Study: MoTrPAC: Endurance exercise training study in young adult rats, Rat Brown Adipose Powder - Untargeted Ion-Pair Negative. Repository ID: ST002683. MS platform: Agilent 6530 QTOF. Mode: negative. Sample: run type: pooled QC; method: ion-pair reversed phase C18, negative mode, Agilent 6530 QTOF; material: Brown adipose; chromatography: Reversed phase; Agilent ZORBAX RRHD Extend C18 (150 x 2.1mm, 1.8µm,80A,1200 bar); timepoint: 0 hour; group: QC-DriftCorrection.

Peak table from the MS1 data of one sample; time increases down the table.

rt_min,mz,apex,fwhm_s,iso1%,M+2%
2.23,457.180,2.9e3,10,-,-
2.23,715.280,2.3e3,5,-,-
2.23,644.207,2.2e3,7,-,-
2.23,549.149,2.2e3,7,-,-
2.23,744.175,2.2e3,7,-,-
2.23,310.123,2.2e3,6,-,-
2.25,325.042,7.6e3,10,-,-
2.25,398.061,3.1e3,11,-,-
2.25,551.141,2.7e3,9,-,-
2.25,533.167,2.3e3,8,-,-
2.27,236.004,4.6e3,13,-,-
2.27,380.090,2.9e3,12,-,-
2.27,573.132,2.6e3,9,-,-
2.28,424.141,2.7e3,14,-,-
2.28,462.094,2.7e3,5,-,-
2.28,143.991,2.6e3,8,-,-
2.28,558.970,2.3e3,4,-,-
2.28,574.952,2.2e3,14,-,-
2.30,381.010,7.3e3,6,-,-
2.30,552.059,5.2e3,15,-,-
2.30,374.994,4.9e3,7,-,-
2.30,474.969,4.4e3,7,-,-
2.30,634.061,3.2e3,4,-,-
2.30,506.025,2.3e3,5,-,-
2.32,534.086,5.8e3,8,-,-
2.32,528.069,4.0e3,9,-,-
2.32,610.073,3.2e3,6,-,-
2.32,616.092,2.8e3,7,-,-
2.33,376.098,7.1e3,25,-,-
2.33,529.176,4.7e3,21,-,-
2.33,605.158,4.6e3,22,-,-
2.33,681.146,2.7e3,12,-,-
2.33,611.176,2.6e3,19,-,-
2.35,523.156,1.0e4,20,22,-
2.35,294.095,8.9e3,22,-,-
2.35,541.129,8.3e3,12,-,-
2.35,218.111,4.8e3,11,-,-
2.35,246.029,4.3e3,15,-,-
2.35,543.127,4.2e3,12,-,-
2.35,390.050,4.0e3,19,-,-
2.35,670.214,3.1e3,11,-,-
2.35,625.201,2.7e3,11,-,-
2.35,752.217,2.5e3,19,-,-
2.37,215.065,9.5e3,9,-,-
2.37,417.065,8.7e3,10,-,-
2.37,612.202,7.8e3,10,33,58
2.37,600.250,6.1e3,10,-,-
2.37,535.109,4.3e3,19,-,-
2.37,110.025,4.1e3,12,-,-
2.37,694.207,4.1e3,10,-,-
2.37,618.222,3.9e3,13,-,-
2.37,517.039,3.9e3,20,-,-
2.37,453.196,3.5e3,11,-,-
2.37,770.190,3.2e3,12,-,-
2.37,696.275,2.7e3,8,-,-
2.37,455.213,2.6e3,4,-,-
2.37,567.190,2.5e3,7,-,-
2.37,847.283,2.3e3,8,-,-
2.37,555.234,2.3e3,6,-,-
2.37,539.126,2.2e3,12,-,-
2.37,701.109,2.2e3,10,-,-
2.37,527.196,2.2e3,5,-,-
2.38,459.126,1.2e4,11,23,42
2.38,454.216,1.0e4,7,-,-
2.38,136.108,9.8e3,8,-,-
2.38,607.292,9.8e3,6,32,38
2.38,736.376,9.4e3,7,33,-
2.38,742.395,8.6e3,6,40,-
2.38,683.275,7.6e3,8,49,49
2.38,536.219,6.7e3,8,30,62
2.38,371.188,6.3e3,8,-,-
2.38,277.084,6.0e3,9,-,-
2.38,570.143,5.4e3,8,-,-
2.38,383.143,5.3e3,8,37,55
2.38,465.145,4.7e3,11,-,-
2.38,818.380,4.3e3,7,46,-
2.38,288.181,4.3e3,8,-,-
2.38,606.181,4.2e3,10,40,52
2.38,748.414,4.1e3,5,-,-
2.38,907.424,4.1e3,5,-,-
2.38,594.134,4.1e3,5,-,-
2.38,741.191,4.0e3,7,52,59
2.38,747.306,4.0e3,9,-,-
2.38,299.137,4.0e3,7,-,-
2.38,753.328,3.6e3,8,-,-
2.38,659.286,3.5e3,7,-,-
2.38,452.210,3.5e3,7,-,-
2.38,445.192,3.4e3,5,-,-
2.38,677.341,3.3e3,7,-,-
2.38,759.259,3.3e3,7,-,-
2.38,748.322,3.3e3,7,-,-
2.38,714.248,3.2e3,7,-,-
2.38,605.286,3.1e3,6,-,-
2.38,375.120,3.1e3,10,-,-
2.38,824.400,3.1e3,6,-,-
2.38,295.204,3.0e3,6,-,-
2.38,842.372,2.7e3,6,-,-
2.38,528.198,2.6e3,7,-,-
2.38,446.189,2.6e3,4,-,-
2.38,613.311,2.6e3,5,-,-
2.38,841.259,2.5e3,7,-,-
2.38,771.299,2.5e3,8,-,-
2.38,435.239,2.5e3,6,-,-
2.38,729.237,2.5e3,7,-,-
2.38,394.072,2.2e3,21,-,-
2.40,665.303,1.1e4,7,29,-
2.40,1079.940,8.8e3,3,-,-
2.40,595.338,8.7e3,7,24,-
2.40,671.323,8.3e3,8,27,-
2.40,114.935,8.2e3,15,-,-
2.40,423.083,7.7e3,10,30,-
2.40,754.347,7.5e3,7,38,45
2.40,270.005,7.3e3,10,-,-
2.40,588.115,6.9e3,7,40,56
2.40,576.160,6.5e3,8,29,-
2.40,549.216,6.5e3,8,-,-
2.40,1062.020,6.3e3,4,-,-
2.40,310.151,6.1e3,10,-,-
2.40,100.934,5.9e3,16,-,-
2.40,760.368,5.4e3,7,39,-
2.40,524.265,5.3e3,9,-,-
2.40,435.038,5.0e3,9,-,-
2.40,689.294,5.0e3,7,40,47
2.40,765.277,4.5e3,8,37,55
2.40,456.213,4.4e3,6,-,-
2.40,588.211,4.4e3,11,-,-
2.40,119.036,4.4e3,5,-,-
2.40,836.352,4.3e3,7,-,-
2.40,368.077,4.3e3,12,-,-
2.40,118.929,4.2e3,14,-,-
2.40,558.163,4.1e3,6,-,-
2.40,889.453,4.0e3,6,-,-
2.40,534.214,3.6e3,6,-,-
2.40,606.283,3.4e3,5,-,-
2.40,456.122,3.3e3,7,-,-
2.40,895.472,3.2e3,6,-,-
2.40,730.359,3.0e3,5,-,-
2.40,913.445,2.9e3,4,-,-
2.40,682.256,2.7e3,12,-,-
2.40,379.172,2.6e3,7,-,-
2.40,441.258,2.5e3,6,-,-
2.40,441.056,2.5e3,7,-,-
2.40,894.267,2.4e3,6,-,-
2.40,380.129,2.4e3,5,-,-
2.40,432.071,2.2e3,13,-,-
2.40,588.316,2.2e3,5,-,-
2.40,382.120,2.2e3,12,-,-
2.42,99.926,1.1e4,16,-,-
2.42,594.229,1.0e4,10,26,-
2.42,306.051,9.6e3,22,16,42
2.42,561.171,5.9e3,8,42,47
2.42,115.921,4.7e3,18,-,-
2.42,517.139,4.4e3,11,-,-
2.42,830.332,3.2e3,5,-,-
2.42,677.254,3.2e3,7,-,-
2.42,303.044,3.1e3,9,-,-
2.42,402.159,3.0e3,10,-,-
2.42,741.287,2.9e3,6,-,-
2.42,723.219,2.8e3,7,-,-
2.42,317.101,2.8e3,7,-,-
2.42,609.195,2.4e3,7,-,-
2.42,547.151,2.3e3,8,-,-
2.42,592.127,2.3e3,14,-,-
2.42,624.150,2.2e3,6,-,-
2.43,132.924,9.5e3,14,-,-
2.43,388.052,7.9e3,25,23,-
2.43,676.233,4.7e3,11,-,-
2.43,111.021,4.1e3,14,-,-
2.43,688.187,3.9e3,10,37,54
2.43,430.078,3.8e3,12,-,-
2.43,472.054,3.3e3,26,-,-
2.43,61.989,3.2e3,18,-,-
2.43,542.130,2.5e3,19,-,-
2.43,776.211,2.5e3,11,-,-
2.43,643.172,2.4e3,10,-,-
2.43,200.058,2.4e3,10,-,-
2.43,371.083,2.3e3,23,-,-
2.45,623.133,5.2e3,19,-,-
2.45,617.113,4.0e3,18,-,-
2.45,478.141,3.9e3,12,-,-
2.45,505.086,3.4e3,18,-,-
2.45,599.142,3.2e3,21,-,-
2.45,699.116,3.2e3,16,-,-
2.45,523.059,3.1e3,10,-,-
2.45,303.943,3.1e3,14,-,-
2.45,533.007,3.0e3,10,-,-
2.45,131.945,2.7e3,17,-,-
2.47,470.056,7.0e3,24,-,-
2.47,487.132,5.2e3,12,-,-
2.47,464.038,4.4e3,19,-,-
2.47,385.947,3.0e3,18,-,-
2.47,499.068,3.0e3,24,-,-
2.47,554.058,2.7e3,9,-,-
2.47,521.052,2.5e3,13,-,-
2.47,512.082,2.3e3,9,-,-
2.47,705.140,2.3e3,10,-,-
2.47,572.100,2.2e3,6,-,-
2.48,359.004,1.2e4,8,19,99
2.48,452.083,9.9e3,8,22,-
2.48,325.066,9.7e3,10,-,-
2.48,546.041,5.4e3,22,-,-
2.48,446.066,5.2e3,19,-,-
2.48,628.044,4.3e3,10,-,-
2.48,441.006,4.2e3,9,-,-
2.48,345.992,3.3e3,22,-,-
2.48,458.103,3.3e3,27,-,-
2.48,382.981,3.0e3,5,-,-
2.48,472.126,2.9e3,14,-,-
2.48,506.021,2.7e3,9,-,-
2.48,131.916,2.5e3,18,-,-
2.48,548.038,2.5e3,8,-,-
2.48,540.106,2.5e3,9,-,-
2.48,554.127,2.5e3,7,-,-
2.48,630.040,2.3e3,10,-,-
2.48,367.975,2.3e3,9,-,-
2.48,488.051,2.3e3,9,-,-
2.48,616.086,2.3e3,7,-,-
2.48,416.019,2.2e3,11,-,-
2.50,401.051,4.6e3,7,-,-
2.50,423.031,3.2e3,5,-,-
2.50,570.053,2.5e3,9,-,-
2.50,449.978,2.2e3,13,-,-
2.50,407.069,2.2e3,4,-,-
2.52,59.015,5.8e3,29,-,-
2.52,534.084,5.3e3,11,-,-
2.52,652.058,2.6e3,8,-,-
2.52,494.072,2.5e3,12,-,-
2.53,158.939,8.9e3,31,20,-
2.53,614.924,2.5e3,17,-,-
2.53,581.997,2.4e3,5,-,-
2.53,287.162,2.3e3,6,-,-
2.55,143.992,4.1e3,12,-,-
2.55,217.855,3.5e3,31,-,-
2.55,387.027,3.0e3,19,-,-
2.55,650.929,2.6e3,9,-,-
2.55,223.020,2.5e3,18,-,-
2.55,475.970,2.3e3,18,-,-
2.55,478.880,2.3e3,18,-,-
2.57,480.985,8.6e3,21,25,50
2.57,538.997,5.9e3,14,-,-
2.57,545.014,4.3e3,14,-,-
2.57,552.884,2.6e3,29,-,-
2.58,456.995,6.3e3,21,22,-
2.58,638.973,5.1e3,16,-,-
2.58,574.948,4.7e3,17,-,-
2.58,562.986,4.0e3,12,-,-
2.58,492.948,3.1e3,9,-,-
2.58,518.951,2.8e3,20,-,-
2.58,550.889,2.8e3,21,-,-
2.58,531.979,2.4e3,12,-,-
2.58,680.961,2.4e3,13,-,-
2.58,472.864,2.4e3,18,-,-
2.58,578.943,2.3e3,12,-,-
2.60,498.983,5.4e3,16,-,-
2.60,416.978,4.7e3,18,-,-
2.60,296.900,4.0e3,17,-,-
2.60,505.001,3.8e3,15,-,-
2.60,510.934,3.7e3,18,-,-
2.60,621.001,3.2e3,15,-,-
2.60,511.950,3.1e3,19,-,-
2.60,352.947,2.5e3,31,-,-
2.60,450.920,2.4e3,12,-,-
2.60,732.932,2.4e3,18,-,-
2.60,640.966,2.3e3,17,-,-
2.60,452.920,2.2e3,28,-,-
2.60,514.957,2.2e3,25,-,-
2.62,463.012,1.0e4,19,18,-
2.62,556.971,8.7e3,19,29,54
2.62,398.982,8.7e3,30,22,44
2.62,236.972,8.1e3,21,19,-
2.62,316.979,7.6e3,26,-,-
2.62,232.870,4.7e3,25,-,-
2.62,476.963,4.3e3,24,-,-
2.62,720.975,3.6e3,14,37,48
2.62,390.861,2.9e3,22,-,-
2.62,714.957,2.7e3,16,-,-
2.62,592.937,2.7e3,19,-,-
2.62,632.956,2.6e3,17,-,-
2.62,374.926,2.6e3,24,-,-
2.63,392.965,6.9e3,26,26,-
2.63,576.940,4.0e3,18,-,-
2.63,656.953,3.9e3,18,-,-
2.63,532.924,3.2e3,23,-,-
2.63,554.870,3.0e3,17,42,56
2.63,616.924,2.8e3,18,-,-
2.63,378.905,2.7e3,17,-,-
2.63,698.928,2.6e3,8,-,-
2.63,412.934,2.2e3,27,-,-
2.65,374.993,9.1e3,23,-,-
2.65,516.955,4.9e3,24,-,-
2.65,580.983,3.8e3,17,-,-
2.65,305.023,3.8e3,18,-,-
2.65,598.956,3.2e3,22,-,-
2.65,249.979,3.1e3,17,-,-
2.65,396.876,2.9e3,21,-,-
2.65,529.925,2.8e3,23,-,-
2.65,234.865,2.4e3,15,-,-
2.65,494.937,2.4e3,18,-,-
2.65,610.907,2.3e3,18,-,-
2.67,474.968,9.4e3,20,-,-
2.67,422.998,5.4e3,16,-,-
2.67,534.919,3.6e3,20,-,-
2.67,429.950,3.1e3,19,-,-
2.67,658.939,2.4e3,22,-,-
2.67,347.946,2.2e3,20,-,-
2.67,300.009,2.2e3,11,-,-
2.68,434.950,4.3e3,27,-,-
2.68,429.948,2.9e3,15,-,-
2.68,435.964,2.6e3,24,-,-
2.68,410.938,2.4e3,39,-,-
2.68,447.922,2.1e3,21,-,-
2.70,492.943,2.7e3,19,-,-
2.72,394.961,3.4e3,26,-,-
2.72,368.923,2.9e3,29,-,-
2.72,314.872,2.8e3,18,-,-
2.75,450.925,2.5e3,20,-,-
2.77,318.976,3.8e3,24,-,-
2.80,438.970,2.2e3,26,-,-
2.85,174.993,2.3e3,13,-,-
2.98,129.061,7.6e3,11,-,-
2.98,287.050,4.0e3,8,-,-
3.00,305.023,5.0e3,10,-,-
3.00,369.052,2.4e3,12,-,-
3.01,327.005,2.4e3,12,-,-
3.05,276.941,3.2e3,19,-,-
3.06,358.948,2.4e3,19,-,-
3.10,387.118,4.9e3,7,25,-
3.10,290.002,2.7e3,6,-,-
3.16,574.945,3.1e3,22,-,-
3.16,352.948,2.3e3,34,-,-
3.20,158.939,8.6e3,36,-,-
3.21,435.965,2.6e3,36,-,-
3.21,580.986,2.6e3,13,-,-
3.25,440.968,3.2e3,68,-,-
3.25,552.885,2.2e3,34,-,-
3.28,410.941,2.9e3,17,-,-
3.28,558.956,2.4e3,36,-,-
3.28,176.988,2.2e3,33,-,-
3.31,498.983,4.4e3,36,-,-
3.33,410.938,2.5e3,29,-,-
3.35,534.921,2.8e3,37,-,-
3.35,494.934,2.3e3,23,-,-
3.38,574.951,2.9e3,22,-,-
3.38,436.949,2.2e3,30,-,-
3.40,189.957,2.5e3,36,-,-
3.45,347.946,2.8e3,37,-,-
3.46,529.924,2.9e3,35,-,-
3.48,447.921,2.5e3,24,-,-
3.53,365.919,4.4e3,26,-,-
3.53,340.994,4.4e3,35,-,-
3.53,576.938,2.9e3,36,-,-
3.55,592.940,2.2e3,35,-,-
3.56,334.977,3.3e3,35,-,-
3.56,118.927,2.7e3,28,-,-
3.56,538.998,2.6e3,11,-,-
3.60,443.035,5.1e3,9,24,53
3.60,429.949,3.2e3,35,-,-
3.61,349.077,5.8e3,9,-,-
3.61,535.154,5.8e3,7,23,-
3.61,425.063,5.3e3,9,32,-
3.61,507.065,3.8e3,7,-,-
3.61,465.017,3.1e3,9,-,-
3.61,500.951,2.7e3,7,-,-
3.63,291.989,5.7e3,38,-,-
3.63,267.935,3.4e3,34,-,-
3.63,383.014,2.8e3,10,-,-
3.63,511.951,2.7e3,33,-,-
3.63,482.981,2.6e3,36,-,-
3.65,440.027,2.9e3,10,-,-
3.65,385.009,2.8e3,8,-,-
3.65,406.992,2.4e3,9,-,-
3.66,249.979,4.7e3,36,-,-
3.66,117.929,4.7e3,18,-,-
3.70,353.028,5.7e3,12,23,-
3.70,168.028,3.7e3,13,-,-
3.70,128.035,3.0e3,9,-,-
3.70,522.064,2.5e3,12,-,-
3.70,359.045,2.5e3,4,-,-
3.71,515.046,5.5e3,10,47,-
3.71,337.063,4.9e3,12,-,-
3.73,316.084,4.5e3,11,25,-
3.73,678.064,2.3e3,8,41,-
3.75,346.011,9.5e3,10,33,-
3.75,215.961,8.0e3,7,-,-
3.75,132.924,7.5e3,7,-,-
3.75,102.056,3.4e3,12,-,-
3.75,227.961,3.2e3,7,-,-
3.75,100.934,2.9e3,7,-,-
3.76,115.921,5.5e3,7,-,-
3.76,201.981,4.7e3,7,-,-
3.76,351.016,3.9e3,10,-,-
3.76,500.081,2.7e3,10,33,-
3.76,216.963,2.5e3,5,-,-
3.76,478.099,2.4e3,8,-,-
3.80,349.019,8.5e3,10,-,-
3.80,366.999,5.3e3,16,39,23
3.80,534.019,2.2e3,10,31,43
3.81,414.127,6.9e3,12,19,-
3.81,371.001,4.1e3,7,-,-
3.81,700.044,2.8e3,10,-,-
